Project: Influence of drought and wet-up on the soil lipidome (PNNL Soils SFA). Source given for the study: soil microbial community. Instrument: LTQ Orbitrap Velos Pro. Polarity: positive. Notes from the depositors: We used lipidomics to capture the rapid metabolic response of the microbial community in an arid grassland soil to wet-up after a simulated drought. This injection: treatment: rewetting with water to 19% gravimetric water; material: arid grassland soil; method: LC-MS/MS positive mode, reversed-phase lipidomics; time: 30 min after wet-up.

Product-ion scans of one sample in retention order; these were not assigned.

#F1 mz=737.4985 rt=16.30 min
227.1758	63
255.1966	87
411.4254	26
556.6100	39
557.5779	36
564.6345	41
574.6484	39
575.6608	34
582.5477	999
595.5048	84
596.5562	276
606.6003	24
624.5670	26
669.5009	26
679.6928	54
691.6883	37
700.7525	29
701.6350	81
705.6624	27
718.6361	238
719.6394	715
720.5786	80

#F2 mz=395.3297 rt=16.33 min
95.0851	58
97.1008	43
109.1008	53
123.1166	39
133.1009	37
145.1010	59
147.1166	52
159.1165	76
161.1324	32
173.1320	32
199.1479	33
213.1636	47
251.1789	47
269.1895	40
269.2257	70
293.2258	91
307.2416	45
311.2364	145
325.2522	37
335.2729	26
377.3197	242
395.3323	999

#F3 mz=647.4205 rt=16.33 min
379.2800	74
381.3447	43
423.1995	127
479.2401	439
480.2232	70
535.2670	545
536.3126	90
579.4216	58
591.3927	999
592.3686	52
605.6215	108
611.5543	54
628.6660	181
629.5411	695
630.5201	45

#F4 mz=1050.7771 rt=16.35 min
558.4399	41
591.4423	36
609.3878	365
627.4550	999
645.3825	28
901.7860	31
919.7147	54
1032.8496	233

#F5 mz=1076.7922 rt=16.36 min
173.1279	155
183.1115	142
201.1228	300
296.1960	351
310.2126	194
314.2071	374
397.2430	275
422.3976	427
427.2901	188
450.3931	275
478.3031	239
496.3120	254
510.3294	148
519.4139	797
537.4230	180
581.3981	157
586.4918	139
591.3836	537
604.5037	658
609.3952	999
627.4070	243
632.4974	371

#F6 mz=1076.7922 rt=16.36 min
558.4475	55
591.4679	43
609.4169	391
627.3986	999
645.5067	30
927.7238	30
945.7995	71
1058.8320	268

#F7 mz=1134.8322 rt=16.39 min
609.4559	30
627.4744	222
1076.8324	999

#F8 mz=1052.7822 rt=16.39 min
173.1280	324
201.1233	414
296.1962	492
314.2054	531
397.2425	384
424.3757	314
425.3843	280
480.3071	265
493.3948	430
494.4035	782
495.4058	430
496.3067	308
497.3135	302
511.3428	276
578.4841	280
579.4911	452
580.4923	430
592.3860	397
608.4952	308
610.3953	999
611.4044	824
628.4119	290

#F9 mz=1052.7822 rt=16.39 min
558.4493	39
559.5352	43
560.4200	31
592.4293	35
593.4143	26
609.4480	132
610.4422	390
611.4272	242
627.4154	409
628.4530	999
629.4283	625
646.6365	34
903.7985	34
921.2546	33
921.9063	48
939.8093	28
1034.8370	539
1035.8907	34

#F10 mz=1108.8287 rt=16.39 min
125.9539	186
173.8235	213
219.0426	195
283.7199	215
359.7522	188
443.3551	230
493.3992	271
591.3889	238
606.4765	294
609.3936	999
659.7117	247
974.2689	211

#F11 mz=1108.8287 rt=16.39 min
609.4210	25
627.4282	241
1050.7772	999
1090.8483	30
1108.8325	104

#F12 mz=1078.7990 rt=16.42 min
558.5419	33
559.3680	60
560.5038	32
591.4783	42
592.3550	44
593.4449	36
609.4165	234
610.4324	464
611.4242	307
627.4459	458
628.4622	999
629.4433	679
929.7635	38
947.7633	46
965.8282	21
1034.9340	21
1042.8049	29
1060.8186	539

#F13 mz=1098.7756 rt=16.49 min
592.3554	47
625.4753	32
643.4222	429
657.4525	78
661.4230	999
662.1758	23
675.4396	145
915.8203	25
933.8693	41
985.8123	41
1062.8885	22
1080.9713	229

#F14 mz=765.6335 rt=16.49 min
376.3928	148
435.4298	97
436.4139	252
439.4245	101
465.4035	24
481.4352	61
587.5507	29
601.5657	23
605.5605	999
623.5709	218
647.5703	29
705.6130	23
723.6234	199
765.6346	84

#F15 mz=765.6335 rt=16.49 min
605.6548	97
629.6442	226
647.6428	999
648.5592	24
665.6475	619
705.7206	40
723.7092	431
747.5938	511

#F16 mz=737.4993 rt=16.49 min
380.3658	136
409.4381	23
411.3983	36
439.4948	38
582.5425	316
595.6075	55
596.5152	106
623.5939	39
677.7391	36
678.8741	37
679.5229	186
681.5165	24
683.6702	31
691.6895	46
692.5118	28
693.6445	28
700.5650	34
701.6241	177
705.5967	28
718.6467	400
719.6188	999
720.6380	88

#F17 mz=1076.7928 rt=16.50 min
173.1280	208
201.1231	297
296.1964	294
310.2117	121
314.2065	314
397.2436	169
422.3947	242
427.2891	155
450.3929	207
468.3184	135
478.3035	204
496.3126	315
510.3189	106
519.4144	728
537.4255	134
581.4028	166
586.4926	153
591.3849	465
604.5032	520
609.3959	999
627.4025	220
632.4979	315

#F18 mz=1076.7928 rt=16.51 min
558.4415	47
591.5685	30
609.4346	382
627.4611	999
927.7432	32
945.8391	62
1058.8953	236

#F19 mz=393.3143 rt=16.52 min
171.1436	22
199.0851	68
211.1260	72
213.1532	32
225.1569	22
227.1506	28
241.1585	26
249.2274	20
251.2528	80
253.1393	23
267.1657	270
268.1718	999
269.1850	298
281.3099	22
283.2449	106
291.2354	44
295.3304	28
297.2451	50
309.1973	127
323.2143	71
335.2868	259
375.3396	248

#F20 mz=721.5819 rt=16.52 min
227.1552	27
245.1585	118
358.2705	77
477.4435	86
495.4320	27
580.4785	29
590.5457	136
608.5139	999
609.1622	25
619.5421	27
693.6832	45
702.7347	23
703.6453	92

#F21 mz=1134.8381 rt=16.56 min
609.4468	18
627.4460	131
1058.8756	12
1076.2267	52
1076.8619	483
1116.8662	41
1134.8274	999

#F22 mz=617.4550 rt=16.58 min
291.1901	21
353.3273	33
409.2808	56
425.3268	42
477.3507	20
481.3559	68
493.3297	106
531.4283	36
533.4777	43
547.4453	23
549.4207	999
561.4073	22
581.5123	26
599.5311	255

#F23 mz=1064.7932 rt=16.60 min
605.5886	39
609.5264	203
623.3685	161
627.3928	999
641.4707	378
785.9468	26
786.5634	27
804.4869	40
926.5912	35
928.7350	46
933.7847	32
996.0449	25
996.7174	62
1006.8282	45
1010.7856	33
1020.9033	70
1021.8471	26
1028.8380	59
1032.7764	39
1034.0897	31
1046.8027	731
1047.7855	103

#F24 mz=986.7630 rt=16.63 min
968.9149	999

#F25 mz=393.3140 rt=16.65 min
199.1303	109
211.0578	62
213.1639	41
225.1828	32
227.1029	37
239.1589	27
241.1776	34
249.2144	31
251.1455	87
253.2083	29
265.1803	37
267.1746	358
268.1650	999
269.1703	330
283.1917	125
291.2147	79
297.3058	46
305.2645	27
309.2746	159
323.3246	55
335.2811	332
375.3366	327

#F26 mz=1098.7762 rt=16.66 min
592.3592	44
606.5100	44
625.4841	43
629.4120	33
639.3958	40
643.4197	500
647.4611	61
657.4616	278
661.4119	999
675.4465	739
915.5666	25
933.8488	64
1080.7827	325

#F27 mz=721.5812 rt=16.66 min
227.1142	27
245.1113	131
358.2576	80
477.3953	92
495.4230	25
580.5809	20
590.4172	151
607.9155	95
608.5343	999
619.4285	42
693.5577	48
702.6187	23
703.5778	160

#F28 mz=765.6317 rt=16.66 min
173.0919	23
376.3931	186
435.4303	160
436.4144	390
439.4250	107
450.4303	33
465.4044	32
481.4357	107
587.5508	25
601.5663	44
605.5611	999
619.5759	636
623.5713	227
637.5872	117
647.5715	38
661.5846	21
705.6519	156
723.6241	417

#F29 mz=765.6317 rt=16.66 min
435.4761	31
481.5502	23
605.6913	98
619.7635	79
629.6217	224
643.6484	126
647.6243	945
648.2664	28
661.6443	699
662.4697	24
665.6308	564
679.6467	285
705.7283	263
706.8565	54
707.6197	62
718.7932	29
723.7012	716
729.7062	49
733.7258	36
746.9879	181
747.6819	999
748.6069	74

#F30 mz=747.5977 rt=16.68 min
132.1015	39
155.1175	27
199.1803	243
200.1642	37
227.1750	91
245.1856	228
390.3358	59
408.3462	70
475.4246	999
503.4199	595
521.4315	25
588.5055	24
603.5428	24
617.5572	31
705.6123	29
